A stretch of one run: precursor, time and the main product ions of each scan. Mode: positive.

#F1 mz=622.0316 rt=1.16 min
249.060 (0.08)
294.916 (0.15)
358.916 (0.09)
368.883 (0.14)
401.968 (0.09)
410.940 (0.10)
416.837 (0.11)
423.821 (0.08)
457.986 (0.08)
463.986 (0.06)
468.914 (0.08)
477.996 (0.30)
480.908 (0.10)
485.961 (0.14)
505.871 (0.08)
538.955 (0.09)
540.005 (0.19)
558.025 (0.13)
560.823 (0.07)
622.031 (1.00)

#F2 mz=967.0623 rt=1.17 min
182.992 (0.13)
279.227 (0.13)
442.504 (0.16)
492.699 (0.16)
588.904 (0.08)
658.082 (0.10)
667.988 (0.07)
678.673 (0.13)
690.763 (0.10)
692.835 (0.14)
711.706 (0.11)
734.893 (0.07)
735.750 (0.08)
758.503 (0.09)
758.861 (0.16)
782.853 (0.12)
790.011 (0.10)
811.254 (0.10)
891.387 (0.10)
902.054 (0.15)
903.991 (0.19)
922.001 (1.00)
922.980 (0.08)
923.039 (0.10)
923.536 (0.08)
925.024 (0.18)
927.146 (0.10)
965.446 (0.10)

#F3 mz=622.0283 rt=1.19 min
269.940 (0.05)
275.890 (0.02)
286.971 (0.07)
306.846 (0.05)
329.990 (0.09)
335.955 (0.06)
343.949 (0.04)
357.809 (0.05)
364.886 (0.04)
371.958 (0.04)
385.097 (0.04)
394.999 (0.03)
426.842 (0.05)
428.855 (0.04)
433.985 (0.05)
443.228 (0.08)
477.989 (0.18)
489.212 (0.09)
496.980 (0.04)
540.007 (0.15)
541.007 (0.05)
558.017 (0.07)
559.022 (0.04)
622.026 (1.00)

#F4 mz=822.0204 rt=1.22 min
259.243 (0.11)
340.814 (0.13)
454.951 (0.08)
466.772 (0.12)
468.715 (0.08)
469.920 (0.10)
518.915 (0.11)
521.377 (0.07)
531.738 (0.09)
552.539 (0.06)
557.319 (0.09)
581.945 (0.09)
582.910 (0.13)
596.809 (0.10)
614.276 (0.08)
668.210 (0.09)
676.914 (0.16)
680.219 (0.06)
702.389 (0.11)
784.956 (0.09)
822.016 (1.00)

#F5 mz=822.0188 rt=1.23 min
275.161 (0.14)
423.899 (0.07)
476.979 (0.05)
482.966 (0.12)
484.775 (0.15)
488.748 (0.16)
490.876 (0.09)
524.948 (0.11)
602.432 (0.11)
602.877 (0.10)
612.674 (0.15)
616.060 (0.07)
623.952 (0.08)
664.060 (0.09)
688.147 (0.07)
689.990 (0.14)
693.947 (0.08)
726.622 (0.15)
822.019 (1.00)

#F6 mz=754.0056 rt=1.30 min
284.993 (0.13)
310.949 (0.07)
354.103 (0.11)
366.108 (0.09)
381.076 (0.08)
474.230 (0.12)
483.025 (0.08)
499.036 (0.08)
513.041 (0.14)
525.065 (0.11)
543.966 (0.05)
552.722 (0.15)
564.741 (0.05)
572.880 (0.14)
579.935 (0.14)
579.971 (0.08)
586.778 (0.12)
618.833 (0.07)
620.940 (0.11)
636.726 (0.09)
655.978 (0.06)
675.168 (0.06)
711.957 (1.00)
712.931 (0.12)
713.959 (0.26)
714.058 (0.07)
714.948 (0.07)
742.671 (0.06)

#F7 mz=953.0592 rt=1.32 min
218.108 (0.14)
396.917 (0.07)
405.467 (0.06)
436.872 (0.16)
456.878 (0.17)
480.472 (0.16)
480.822 (0.11)
492.841 (0.11)
498.487 (0.22)
527.896 (0.08)
604.886 (0.08)
641.182 (0.14)
652.731 (0.07)
655.687 (0.05)
664.138 (0.08)
668.044 (0.15)
720.743 (0.06)
731.025 (0.13)
758.891 (0.12)
761.884 (0.07)
768.823 (0.11)
790.984 (0.16)
901.980 (0.12)
922.021 (1.00)
923.043 (0.11)

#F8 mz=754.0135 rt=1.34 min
186.825 (0.11)
218.072 (0.09)
310.199 (0.04)
364.857 (0.14)
410.854 (0.12)
420.917 (0.07)
424.971 (0.08)
438.824 (0.09)
470.903 (0.10)
483.111 (0.09)
497.702 (0.05)
510.022 (0.08)
512.865 (0.06)
526.984 (0.06)
528.912 (0.08)
552.701 (0.07)
567.020 (0.10)
612.922 (0.09)
625.990 (0.06)
643.690 (0.11)
672.751 (0.13)
711.958 (1.00)
712.600 (0.08)
712.967 (0.13)
713.965 (0.28)
714.951 (0.06)
730.665 (0.14)
750.459 (0.09)

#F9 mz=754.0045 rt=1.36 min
325.959 (0.08)
334.939 (0.10)
428.690 (0.07)
428.804 (0.07)
452.829 (0.07)
454.232 (0.04)
481.218 (0.14)
482.869 (0.07)
486.907 (0.12)
589.848 (0.07)
592.489 (0.13)
594.788 (0.07)
607.765 (0.06)
623.195 (0.07)
624.896 (0.08)
626.951 (0.06)
654.652 (0.08)
665.812 (0.08)
674.194 (0.06)
711.957 (1.00)
712.128 (0.06)
712.952 (0.14)
713.953 (0.25)

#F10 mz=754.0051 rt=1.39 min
252.930 (0.12)
259.919 (0.09)
278.023 (0.06)
396.862 (0.07)
418.847 (0.08)
429.958 (0.08)
451.979 (0.12)
453.739 (0.05)
504.774 (0.09)
514.013 (0.08)
547.156 (0.05)
554.641 (0.06)
559.943 (0.07)
579.927 (0.07)
596.125 (0.07)
603.099 (0.08)
609.974 (0.05)
666.716 (0.07)
700.713 (0.08)
711.760 (0.07)
711.958 (1.00)
712.032 (0.07)
713.960 (0.28)
714.936 (0.05)
735.952 (0.05)
736.467 (0.08)

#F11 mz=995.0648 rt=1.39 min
400.119 (0.11)
406.798 (0.09)
459.981 (0.08)
531.500 (0.11)
578.689 (0.05)
586.832 (0.05)
629.934 (0.06)
644.020 (0.08)
674.627 (0.07)
680.853 (0.07)
722.910 (0.07)
725.730 (0.09)
745.745 (0.05)
750.892 (0.09)
767.506 (0.08)
808.310 (0.08)
812.830 (0.08)
821.633 (0.05)
834.703 (0.08)
902.030 (0.06)
922.012 (1.00)
922.448 (0.07)
923.008 (0.45)
923.093 (0.09)
927.184 (0.05)
944.537 (0.06)
947.473 (0.13)
955.975 (0.12)

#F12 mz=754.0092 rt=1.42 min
308.984 (0.13)
319.918 (0.12)
344.978 (0.11)
396.796 (0.08)
438.927 (0.12)
450.932 (0.12)
452.875 (0.08)
467.270 (0.09)
490.871 (0.11)
494.813 (0.13)
509.928 (0.07)
513.805 (0.12)
518.035 (0.07)
524.953 (0.12)
547.097 (0.10)
555.205 (0.10)
576.818 (0.12)
582.170 (0.09)
615.885 (0.11)
655.885 (0.17)
668.943 (0.09)
675.985 (0.11)
680.648 (0.09)
711.960 (1.00)
712.957 (0.21)
712.999 (0.10)
713.950 (0.21)
714.005 (0.07)

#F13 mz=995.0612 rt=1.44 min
155.009 (0.26)
436.904 (0.17)
498.493 (0.17)
534.012 (0.13)
550.916 (0.09)
637.714 (0.10)
650.566 (0.14)
663.743 (0.07)
684.930 (0.08)
706.797 (0.10)
708.610 (0.07)
744.746 (0.07)
757.300 (0.06)
761.584 (0.10)
766.744 (0.10)
775.628 (0.09)
786.768 (0.07)
797.690 (0.12)
834.744 (0.12)
842.909 (0.09)
872.337 (0.12)
878.815 (0.10)
922.018 (1.00)
923.011 (0.64)
923.089 (0.17)
924.054 (0.23)
925.018 (0.09)
943.999 (0.07)

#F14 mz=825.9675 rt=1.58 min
394.028 (0.06)
443.809 (0.06)
448.661 (0.04)
494.838 (0.04)
540.768 (0.08)
553.930 (0.02)
554.413 (0.10)
577.894 (0.05)
585.746 (0.03)
652.799 (0.05)
660.970 (0.05)
689.992 (0.05)
696.940 (0.03)
718.641 (0.05)
725.845 (0.07)
754.061 (0.05)
782.263 (0.04)
821.996 (0.12)
823.043 (0.08)
825.966 (1.00)

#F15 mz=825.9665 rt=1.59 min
178.907 (0.04)
284.979 (0.06)
334.910 (0.03)
371.886 (0.03)
416.995 (0.03)
458.882 (0.04)
464.767 (0.05)
469.732 (0.03)
476.885 (0.03)
545.025 (0.03)
551.184 (0.02)
567.869 (0.02)
570.925 (0.04)
575.678 (0.02)
618.057 (0.02)
624.857 (0.03)
648.746 (0.03)
665.096 (0.03)
672.867 (0.02)
674.754 (0.03)
692.906 (0.02)
693.985 (0.04)
822.020 (0.16)
823.018 (0.05)
823.952 (0.03)
825.968 (1.00)

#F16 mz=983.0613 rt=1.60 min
225.040 (0.09)
415.980 (0.10)
426.885 (0.14)
546.712 (0.04)
574.034 (0.09)
584.895 (0.06)
630.620 (0.06)
647.954 (0.05)
657.963 (0.09)
663.656 (0.05)
720.929 (0.06)
722.760 (0.08)
733.779 (0.07)
734.082 (0.15)
737.648 (0.09)
751.844 (0.05)
771.298 (0.12)
772.883 (0.04)
787.154 (0.06)
861.721 (0.10)
901.995 (0.07)
922.013 (1.00)
922.287 (0.05)
923.010 (0.27)
924.014 (0.05)
943.982 (0.15)
945.014 (0.06)

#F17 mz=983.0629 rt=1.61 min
251.136 (0.09)
295.117 (0.09)
360.926 (0.11)
526.989 (0.15)
566.758 (0.06)
627.728 (0.09)
666.916 (0.04)
670.600 (0.07)
674.887 (0.05)
704.979 (0.05)
712.870 (0.12)
717.392 (0.05)
733.957 (0.06)
744.813 (0.04)
750.946 (0.05)
768.916 (0.05)
826.587 (0.05)
863.962 (0.05)
922.014 (1.00)
923.009 (0.32)
943.990 (0.26)
944.984 (0.14)
957.499 (0.04)

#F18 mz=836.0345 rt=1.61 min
452.360 (0.12)
513.751 (0.16)
540.939 (0.14)
541.021 (0.06)
559.915 (0.05)
566.626 (0.12)
570.942 (0.13)
579.176 (0.10)
587.957 (0.07)
596.641 (0.10)
598.638 (0.09)
612.897 (0.06)
618.776 (0.07)
619.241 (0.16)
624.862 (0.11)
650.058 (0.18)
656.799 (0.08)
660.924 (0.07)
665.854 (0.09)
675.983 (0.14)
776.645 (0.12)
806.807 (0.08)
807.615 (0.12)
807.987 (0.64)
808.801 (0.08)
808.999 (0.24)
836.029 (1.00)

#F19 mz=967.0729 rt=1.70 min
241.144 (0.18)
331.405 (0.20)
382.020 (0.14)
411.479 (0.13)
431.379 (0.14)
489.481 (0.14)
498.883 (0.08)
515.791 (0.12)
528.170 (0.06)
554.220 (0.08)
561.799 (0.08)
569.423 (0.14)
584.908 (0.09)
664.890 (0.09)
680.713 (0.16)
692.598 (0.17)
718.974 (0.12)
722.608 (0.12)
747.907 (0.12)
782.563 (0.09)
792.655 (0.10)
836.868 (0.10)
844.051 (0.11)
917.109 (0.08)
921.996 (1.00)
923.021 (0.29)
924.976 (0.14)
926.565 (0.08)

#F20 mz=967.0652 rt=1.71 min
192.005 (0.16)
220.126 (0.15)
365.126 (0.14)
388.428 (0.19)
428.837 (0.14)
477.184 (0.06)
537.029 (0.23)
689.736 (0.15)
714.708 (0.12)
714.884 (0.07)
716.818 (0.15)
768.838 (0.08)
796.743 (0.13)
796.840 (0.07)
826.025 (0.13)
903.025 (0.07)
922.003 (1.00)
923.022 (0.29)

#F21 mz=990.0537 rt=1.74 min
537.622 (0.24)
544.806 (0.11)
564.781 (0.12)
602.231 (0.14)
644.987 (0.12)
648.846 (0.16)
658.616 (0.14)
668.915 (0.12)
671.853 (0.11)
706.824 (0.17)
727.244 (0.17)
727.487 (0.13)
751.938 (0.11)
770.961 (0.13)
773.640 (0.11)
806.927 (0.14)
815.724 (0.14)
834.799 (0.14)
844.896 (0.15)
858.364 (0.13)
882.477 (0.11)
884.693 (0.14)
922.006 (1.00)
923.000 (0.15)
939.176 (0.13)
943.972 (0.17)
949.966 (0.15)
950.942 (0.16)

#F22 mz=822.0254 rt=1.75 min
268.968 (0.06)
378.704 (0.08)
410.052 (0.09)
469.924 (0.13)
479.898 (0.07)
487.881 (0.08)
554.744 (0.17)
565.986 (0.10)
582.935 (0.13)
607.041 (0.17)
618.769 (0.13)
620.826 (0.18)
621.443 (0.06)
645.708 (0.08)
662.237 (0.13)
674.666 (0.11)
685.973 (0.17)
692.990 (0.15)
708.925 (0.06)
710.713 (0.07)
737.975 (0.10)
756.965 (0.13)
803.869 (0.09)
822.021 (1.00)

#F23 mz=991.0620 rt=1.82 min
404.007 (0.15)
602.744 (0.05)
619.747 (0.09)
626.538 (0.06)
641.763 (0.08)
650.966 (0.07)
675.910 (0.07)
694.715 (0.05)
716.634 (0.10)
829.968 (0.07)
848.082 (0.07)
849.120 (0.12)
863.089 (0.06)
885.817 (0.10)
904.065 (0.09)
921.695 (0.08)
922.011 (1.00)
923.016 (0.26)
968.015 (0.07)

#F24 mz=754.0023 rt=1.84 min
233.133 (0.13)
454.937 (0.07)
484.817 (0.10)
498.936 (0.07)
500.813 (0.06)
504.188 (0.09)
510.753 (0.11)
527.086 (0.11)
535.788 (0.20)
551.007 (0.08)
557.723 (0.09)
579.967 (0.10)
580.668 (0.08)
581.936 (0.07)
621.935 (0.08)
626.728 (0.14)
649.932 (0.09)
675.971 (0.08)
711.960 (1.00)
712.951 (0.21)
713.949 (0.19)
714.039 (0.12)

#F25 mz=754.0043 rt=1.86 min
270.085 (0.11)
375.059 (0.05)
414.805 (0.07)
418.939 (0.11)
439.484 (0.11)
448.078 (0.06)
455.430 (0.07)
458.823 (0.06)
513.976 (0.08)
525.825 (0.05)
554.847 (0.06)
559.128 (0.11)
590.717 (0.05)
627.207 (0.05)
637.034 (0.05)
651.740 (0.11)
692.069 (0.05)
700.581 (0.04)
711.954 (1.00)
712.115 (0.06)
712.947 (0.06)
712.981 (0.08)
713.960 (0.35)
736.117 (0.05)

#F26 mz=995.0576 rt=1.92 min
285.087 (0.07)
315.970 (0.07)
424.464 (0.09)
477.982 (0.09)
531.011 (0.07)
533.524 (0.11)
542.767 (0.06)
553.004 (0.10)
557.835 (0.06)
611.830 (0.06)
616.783 (0.06)
643.246 (0.07)
649.015 (0.06)
666.955 (0.06)
675.303 (0.07)
690.746 (0.12)
709.665 (0.07)
725.572 (0.06)
752.687 (0.08)
766.731 (0.07)
804.586 (0.10)
835.684 (0.09)
862.881 (0.06)
871.835 (0.08)
901.981 (0.08)
922.011 (1.00)
923.024 (0.42)
927.043 (0.07)

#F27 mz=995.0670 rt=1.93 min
369.418 (0.11)
516.756 (0.06)
520.020 (0.08)
564.754 (0.07)
598.963 (0.06)
608.727 (0.06)
628.749 (0.08)
637.718 (0.10)
660.635 (0.10)
671.094 (0.07)
689.436 (0.11)
752.707 (0.11)
761.654 (0.06)
765.106 (0.10)
779.200 (0.13)
783.930 (0.07)
812.785 (0.08)
814.737 (0.10)
833.037 (0.08)
855.915 (0.12)
895.114 (0.08)
922.013 (1.00)
923.020 (0.29)
923.095 (0.09)
923.138 (0.12)
924.015 (0.10)
935.969 (0.08)
939.016 (0.06)

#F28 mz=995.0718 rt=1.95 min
357.426 (0.18)
470.906 (0.12)
534.519 (0.11)
572.753 (0.06)
579.887 (0.13)
589.964 (0.06)
613.196 (0.06)
674.650 (0.09)
689.969 (0.07)
712.994 (0.09)
729.765 (0.07)
744.742 (0.07)
777.029 (0.07)
813.097 (0.09)
840.928 (0.08)
846.849 (0.09)
849.814 (0.11)
850.890 (0.10)
875.094 (0.08)
878.721 (0.07)
906.820 (0.05)
922.018 (1.00)
922.152 (0.06)
923.003 (0.21)
923.061 (0.05)
924.064 (0.06)
925.024 (0.14)
993.570 (0.05)

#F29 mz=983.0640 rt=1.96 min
351.098 (0.11)
406.795 (0.08)
609.675 (0.07)
622.383 (0.15)
638.473 (0.11)
662.840 (0.05)
667.020 (0.06)
711.546 (0.05)
718.713 (0.09)
721.027 (0.07)
728.825 (0.10)
759.667 (0.08)
759.795 (0.08)
761.033 (0.05)
794.670 (0.05)
809.112 (0.06)
810.470 (0.08)
830.002 (0.08)
839.666 (0.11)
881.942 (0.09)
922.007 (1.00)
922.127 (0.09)
923.009 (0.18)
924.049 (0.09)
924.985 (0.05)
943.981 (0.22)
944.024 (0.19)
945.001 (0.06)

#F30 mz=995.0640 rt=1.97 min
423.905 (0.15)
424.972 (0.12)
431.028 (0.13)
500.928 (0.11)
519.862 (0.13)
542.181 (0.14)
677.738 (0.07)
680.766 (0.10)
705.761 (0.04)
706.946 (0.05)
709.859 (0.09)
733.921 (0.06)
761.128 (0.07)
772.105 (0.12)
796.728 (0.04)
831.956 (0.11)
904.027 (0.05)
910.079 (0.06)
922.020 (1.00)
922.120 (0.05)
923.011 (0.39)
924.023 (0.08)
926.535 (0.05)
926.658 (0.08)
935.978 (0.07)
955.966 (0.06)
956.021 (0.08)
977.944 (0.13)

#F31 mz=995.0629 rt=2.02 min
348.840 (0.06)
424.847 (0.06)
426.001 (0.11)
446.078 (0.07)
451.744 (0.09)
480.475 (0.18)
565.089 (0.07)
625.966 (0.07)
626.054 (0.06)
628.958 (0.05)
638.763 (0.09)
731.718 (0.08)
753.041 (0.05)
766.659 (0.07)
768.871 (0.08)
818.639 (0.10)
822.512 (0.07)
860.573 (0.08)
885.014 (0.10)
904.077 (0.09)
920.946 (0.04)
922.012 (1.00)
923.035 (0.24)
924.001 (0.08)
956.025 (0.13)
956.202 (0.11)

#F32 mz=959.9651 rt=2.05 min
281.248 (0.13)
313.910 (0.23)
337.104 (0.11)
388.003 (0.18)
404.933 (0.11)
424.475 (0.07)
442.498 (0.23)
468.028 (0.17)
514.667 (0.08)
547.921 (0.11)
554.690 (0.09)
587.872 (0.12)
605.294 (0.11)
606.885 (0.16)
610.878 (0.08)
629.650 (0.14)
689.844 (0.14)
702.821 (0.17)
709.215 (0.11)
759.959 (0.13)
769.975 (0.13)
773.841 (0.10)
781.725 (0.15)
791.601 (0.07)
808.426 (0.10)
821.921 (0.13)
944.003 (0.10)
957.988 (1.00)

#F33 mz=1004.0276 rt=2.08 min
338.770 (0.10)
407.941 (0.05)
442.487 (0.15)
452.454 (0.23)
498.864 (0.10)
533.925 (0.17)
632.792 (0.05)
694.029 (0.13)
712.623 (0.12)
714.878 (0.14)
716.563 (0.14)
733.037 (0.09)
749.665 (0.06)
761.907 (0.09)
781.462 (0.15)
789.512 (0.10)
829.962 (0.12)
849.745 (0.07)
866.667 (0.11)
881.956 (0.07)
908.928 (0.11)
943.984 (1.00)
944.981 (0.32)
946.029 (0.23)

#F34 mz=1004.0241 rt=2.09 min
231.112 (0.10)
334.953 (0.08)
394.124 (0.17)
493.868 (0.09)
544.495 (0.09)
547.501 (0.08)
548.039 (0.11)
627.954 (0.08)
658.828 (0.07)
691.313 (0.08)
750.075 (0.05)
763.783 (0.06)
786.927 (0.06)
804.317 (0.08)
806.745 (0.05)
806.780 (0.08)
815.965 (0.11)
877.189 (0.07)
881.961 (0.07)
902.021 (0.07)
921.992 (0.08)
943.920 (0.05)
943.991 (1.00)
944.998 (0.32)
948.008 (0.04)
951.616 (0.04)
955.949 (0.07)

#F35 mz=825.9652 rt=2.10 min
316.898 (0.03)
337.898 (0.03)
338.054 (0.05)
357.899 (0.03)
358.957 (0.05)
403.850 (0.03)
424.839 (0.05)
440.990 (0.04)
509.923 (0.05)
544.985 (0.03)
563.962 (0.03)
577.710 (0.04)
581.915 (0.02)
583.922 (0.03)
584.996 (0.03)
593.777 (0.04)
614.821 (0.04)
630.779 (0.03)
637.888 (0.04)
663.972 (0.04)
679.890 (0.02)
693.956 (0.07)
709.895 (0.02)
784.137 (0.03)
821.998 (0.04)
823.015 (0.06)
824.404 (0.04)
825.965 (1.00)

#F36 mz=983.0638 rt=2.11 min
412.852 (0.04)
433.073 (0.09)
586.735 (0.06)
592.774 (0.06)
630.725 (0.08)
648.822 (0.10)
668.032 (0.07)
681.822 (0.11)
683.687 (0.04)
696.671 (0.05)
698.572 (0.07)
734.739 (0.11)
747.906 (0.10)
805.813 (0.08)
847.098 (0.05)
859.930 (0.07)
890.697 (0.07)
908.247 (0.05)
917.909 (0.12)
922.016 (1.00)
923.013 (0.43)
943.981 (0.05)
980.022 (0.08)

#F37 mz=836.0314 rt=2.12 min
380.911 (0.13)
440.996 (0.09)
443.062 (0.10)
484.850 (0.13)
525.907 (0.10)
554.803 (0.11)
557.881 (0.06)
572.777 (0.09)
605.829 (0.06)
620.655 (0.13)
634.914 (0.09)
667.154 (0.10)
668.935 (0.06)
680.770 (0.12)
686.095 (0.13)
687.748 (0.05)
710.853 (0.08)
710.996 (0.12)
712.983 (0.14)
714.790 (0.12)
714.995 (0.06)
727.795 (0.07)
807.995 (1.00)
809.024 (0.17)
836.036 (0.55)

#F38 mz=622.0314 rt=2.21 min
226.917 (0.12)
227.916 (0.09)
235.000 (0.16)
293.999 (0.09)
307.075 (0.10)
337.098 (0.14)
351.070 (0.06)
379.094 (0.06)
385.196 (0.09)
395.956 (0.09)
406.876 (0.09)
440.791 (0.08)
460.953 (0.21)
470.866 (0.09)
477.979 (0.04)
480.908 (0.08)
482.835 (0.07)
506.785 (0.15)
540.004 (0.15)
565.950 (0.10)
577.595 (0.05)
622.028 (1.00)

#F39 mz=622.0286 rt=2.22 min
245.935 (0.07)
301.180 (0.08)
310.752 (0.06)
348.913 (0.08)
350.940 (0.09)
354.965 (0.09)
360.923 (0.11)
381.040 (0.09)
391.984 (0.10)
397.068 (0.09)
412.807 (0.09)
429.943 (0.12)
435.106 (0.05)
464.894 (0.08)
473.997 (0.11)
506.753 (0.12)
510.753 (0.05)
537.097 (0.05)
540.003 (0.17)
541.008 (0.08)
541.926 (0.06)
550.523 (0.09)
560.784 (0.05)
578.822 (0.09)
622.031 (1.00)

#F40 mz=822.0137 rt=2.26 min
267.931 (0.26)
278.984 (0.24)
348.978 (0.12)
354.940 (0.15)
380.934 (0.21)
478.915 (0.09)
487.909 (0.08)
489.913 (0.12)
509.940 (0.12)
607.824 (0.24)
608.764 (0.22)
614.352 (0.22)
622.181 (0.26)
623.679 (0.23)
628.849 (0.24)
648.798 (0.21)
690.040 (0.20)
736.712 (0.11)
822.019 (1.00)

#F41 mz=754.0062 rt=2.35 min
427.880 (0.10)
428.728 (0.08)
429.048 (0.10)
429.165 (0.04)
516.789 (0.07)
520.757 (0.09)
524.800 (0.15)
552.781 (0.10)
558.783 (0.08)
579.930 (0.08)
588.667 (0.08)
602.333 (0.10)
623.476 (0.08)
635.063 (0.09)
642.959 (0.10)
656.931 (0.05)
672.709 (0.07)
702.935 (0.11)
711.950 (1.00)
712.015 (0.10)
712.957 (0.19)
713.955 (0.28)

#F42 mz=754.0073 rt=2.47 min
361.068 (0.10)
383.964 (0.11)
437.079 (0.10)
444.925 (0.07)
484.801 (0.06)
486.909 (0.13)
488.874 (0.07)
504.888 (0.05)
513.040 (0.09)
518.848 (0.14)
521.871 (0.08)
525.595 (0.16)
527.036 (0.13)
531.003 (0.07)
533.587 (0.16)
551.525 (0.04)
559.743 (0.08)
579.957 (0.08)
595.845 (0.07)
627.108 (0.05)
637.159 (0.10)
643.155 (0.14)
659.175 (0.10)
697.150 (0.09)
711.956 (1.00)
712.956 (0.05)
713.947 (0.08)

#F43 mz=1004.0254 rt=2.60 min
283.160 (0.10)
413.261 (0.07)
450.440 (0.06)
456.736 (0.07)
480.985 (0.10)
507.509 (0.08)
519.491 (0.10)
543.497 (0.14)
555.506 (0.12)
612.766 (0.05)
718.608 (0.07)
722.717 (0.05)
732.775 (0.11)
752.506 (0.08)
774.792 (0.07)
805.669 (0.05)
853.769 (0.07)
857.177 (0.05)
882.932 (0.06)
890.787 (0.07)
922.009 (0.20)
922.988 (0.06)
943.988 (1.00)
944.995 (0.28)
945.466 (0.05)
947.002 (0.09)
977.970 (0.05)
979.972 (0.05)

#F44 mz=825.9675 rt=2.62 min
408.915 (0.06)
495.055 (0.06)
496.861 (0.04)
497.052 (0.04)
509.902 (0.06)
571.516 (0.10)
577.965 (0.05)
583.754 (0.06)
586.347 (0.07)
600.928 (0.06)
604.054 (0.05)
604.150 (0.05)
605.846 (0.04)
614.753 (0.04)
626.222 (0.05)
658.981 (0.03)
665.970 (0.08)
672.700 (0.06)
687.130 (0.05)
689.083 (0.05)
694.000 (0.05)
705.251 (0.06)
822.008 (0.08)
824.018 (0.04)
825.961 (1.00)

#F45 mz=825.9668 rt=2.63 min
384.921 (0.06)
438.734 (0.04)
480.002 (0.05)
494.806 (0.05)
507.220 (0.04)
551.181 (0.03)
576.004 (0.04)
579.831 (0.03)
580.975 (0.04)
583.967 (0.02)
597.973 (0.05)
598.880 (0.04)
600.171 (0.02)
608.809 (0.05)
621.880 (0.07)
630.610 (0.02)
634.976 (0.03)
654.985 (0.03)
674.846 (0.02)
691.995 (0.03)
706.693 (0.04)
748.045 (0.04)
759.026 (0.03)
819.585 (0.04)
821.984 (0.05)
822.014 (0.06)
823.027 (0.05)
825.968 (1.00)

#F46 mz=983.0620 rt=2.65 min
181.099 (0.10)
309.137 (0.06)
355.219 (0.09)
398.050 (0.08)
500.198 (0.07)
511.128 (0.06)
604.735 (0.08)
665.734 (0.12)
666.382 (0.09)
698.725 (0.08)
728.464 (0.07)
733.038 (0.07)
737.168 (0.06)
747.302 (0.10)
761.992 (0.09)
768.923 (0.10)
774.682 (0.07)
800.827 (0.07)
874.051 (0.06)
892.060 (0.07)
903.023 (0.07)
922.010 (1.00)
923.026 (0.21)
943.994 (0.13)
944.038 (0.10)
946.098 (0.11)
949.423 (0.09)
979.895 (0.06)

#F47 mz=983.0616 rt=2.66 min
168.037 (0.08)
302.185 (0.08)
302.961 (0.06)
309.245 (0.08)
379.039 (0.09)
426.887 (0.09)
452.854 (0.06)
538.814 (0.10)
546.218 (0.07)
580.032 (0.06)
591.879 (0.06)
631.969 (0.08)
699.735 (0.12)
706.553 (0.07)
724.844 (0.05)
751.867 (0.10)
758.809 (0.10)
767.561 (0.11)
787.852 (0.07)
789.985 (0.09)
838.748 (0.10)
887.032 (0.07)
902.026 (0.08)
922.006 (1.00)
923.010 (0.17)
943.978 (0.11)
943.998 (0.14)
945.004 (0.07)

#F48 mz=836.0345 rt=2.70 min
167.947 (0.15)
343.019 (0.10)
358.964 (0.08)
394.908 (0.12)
506.922 (0.10)
536.093 (0.25)
546.843 (0.07)
553.852 (0.13)
555.173 (0.07)
561.826 (0.08)
568.834 (0.06)
572.900 (0.08)
574.035 (0.18)
583.371 (0.14)
586.886 (0.07)
608.787 (0.08)
608.927 (0.06)
614.859 (0.10)
623.743 (0.12)
628.631 (0.11)
634.783 (0.12)
647.221 (0.12)
650.815 (0.18)
673.676 (0.12)
808.002 (0.79)
808.133 (0.14)
808.994 (0.23)
836.030 (1.00)

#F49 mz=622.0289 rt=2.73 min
306.964 (0.13)
315.835 (0.13)
337.085 (0.08)
345.949 (0.10)
350.047 (0.12)
377.854 (0.07)
382.466 (0.12)
384.807 (0.08)
388.066 (0.09)
393.974 (0.12)
394.793 (0.12)
394.904 (0.12)
398.950 (0.09)
402.890 (0.10)
410.495 (0.11)
418.932 (0.09)
457.984 (0.08)
464.931 (0.13)
465.815 (0.08)
475.998 (0.08)
477.994 (0.09)
489.886 (0.12)
490.950 (0.09)
498.333 (0.07)
540.012 (0.26)
546.995 (0.08)
561.985 (0.10)
622.035 (1.00)

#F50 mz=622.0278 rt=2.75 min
274.941 (0.07)
321.019 (0.08)
334.983 (0.08)
335.057 (0.04)
336.262 (0.05)
354.923 (0.09)
360.843 (0.05)
382.923 (0.07)
397.180 (0.07)
412.994 (0.07)
413.978 (0.07)
416.864 (0.10)
420.994 (0.04)
441.054 (0.04)
455.988 (0.17)
466.735 (0.05)
467.182 (0.08)
475.980 (0.06)
478.970 (0.06)
479.015 (0.09)
484.862 (0.06)
527.181 (0.06)
540.015 (0.15)
553.503 (0.07)
558.026 (0.06)
567.153 (0.10)
568.900 (0.07)
622.033 (1.00)

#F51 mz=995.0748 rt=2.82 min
399.914 (0.06)
451.201 (0.11)
475.904 (0.11)
482.021 (0.08)
541.500 (0.09)
564.640 (0.07)
620.620 (0.08)
672.853 (0.07)
677.977 (0.05)
678.850 (0.08)
684.799 (0.09)
700.452 (0.08)
725.865 (0.07)
735.916 (0.06)
747.898 (0.08)
749.759 (0.06)
784.663 (0.09)
801.785 (0.09)
810.773 (0.10)
826.543 (0.06)
829.986 (0.05)
842.744 (0.06)
860.961 (0.11)
872.690 (0.06)
922.012 (1.00)
923.005 (0.10)
924.024 (0.09)
959.944 (0.06)

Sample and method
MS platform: maXis
Run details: method: C18 reversed phase, ESI, maXis Q-TOF; run type: blank
Study: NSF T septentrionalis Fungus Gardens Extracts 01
